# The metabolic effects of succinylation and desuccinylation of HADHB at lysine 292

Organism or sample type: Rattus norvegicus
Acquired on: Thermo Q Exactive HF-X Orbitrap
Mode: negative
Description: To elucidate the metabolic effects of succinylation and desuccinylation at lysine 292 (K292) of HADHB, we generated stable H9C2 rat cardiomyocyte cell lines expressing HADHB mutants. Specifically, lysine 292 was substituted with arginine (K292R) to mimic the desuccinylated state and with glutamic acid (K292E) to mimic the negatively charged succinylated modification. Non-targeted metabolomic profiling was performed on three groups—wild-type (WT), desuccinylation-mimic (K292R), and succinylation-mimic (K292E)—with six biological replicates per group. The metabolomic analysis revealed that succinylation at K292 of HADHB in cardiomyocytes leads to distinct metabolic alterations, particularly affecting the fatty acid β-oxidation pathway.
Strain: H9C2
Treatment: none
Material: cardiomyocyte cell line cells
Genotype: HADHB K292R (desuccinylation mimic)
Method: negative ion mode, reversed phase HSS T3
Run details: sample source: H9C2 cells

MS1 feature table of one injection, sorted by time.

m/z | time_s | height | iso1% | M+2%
255.2168 | 370 | 7.2e5 | - | -
285.1161 | 370 | 7.1e5 | - | -
447.1329 | 370 | 6.7e5 | - | -
329.1963 | 370 | 6.0e5 | - | -
127.0753 | 370 | 6.0e5 | - | -
157.8620 | 370 | 5.5e5 | - | -
748.5254 | 371 | 1.7e6 | - | -
177.0398 | 371 | 1.0e6 | - | -
207.1386 | 371 | 1.0e6 | - | -
366.2207 | 371 | 9.9e5 | - | -
141.0549 | 371 | 6.5e5 | - | -
176.1440 | 372 | 3.0e6 | - | -
269.1754 | 372 | 1.9e6 | - | -
205.0712 | 372 | 1.3e6 | - | -
257.0805 | 372 | 1.2e6 | - | -
239.0473 | 372 | 1.2e6 | - | -
225.0615 | 372 | 1.1e6 | - | -
279.1590 | 372 | 9.8e5 | - | -
238.1445 | 372 | 8.9e5 | - | -
152.0015 | 372 | 8.6e5 | - | -
482.3162 | 372 | 6.5e5 | - | -
97.0648 | 372 | 5.0e5 | - | -
191.1072 | 372 | 3.2e6 | - | -
171.0270 | 372 | 8.9e5 | - | -
491.2169 | 372 | 7.0e5 | - | -
130.0580 | 372 | 4.5e5 | - | -
473.2196 | 373 | 4.6e6 | 32 | -
233.1038 | 373 | 3.3e6 | - | -
483.2732 | 373 | 2.1e6 | - | -
429.1915 | 373 | 2.1e6 | - | -
307.1552 | 373 | 1.6e6 | - | -
171.0655 | 373 | 1.0e6 | - | -
201.9567 | 373 | 1.0e6 | - | -
351.1825 | 373 | 9.8e5 | - | -
173.1175 | 373 | 9.1e5 | - | -
219.1386 | 373 | 8.9e5 | - | -
249.1495 | 373 | 7.9e5 | - | -
236.9702 | 373 | 7.6e5 | - | -
102.0268 | 373 | 6.6e5 | - | -
104.0342 | 373 | 6.5e5 | - | -
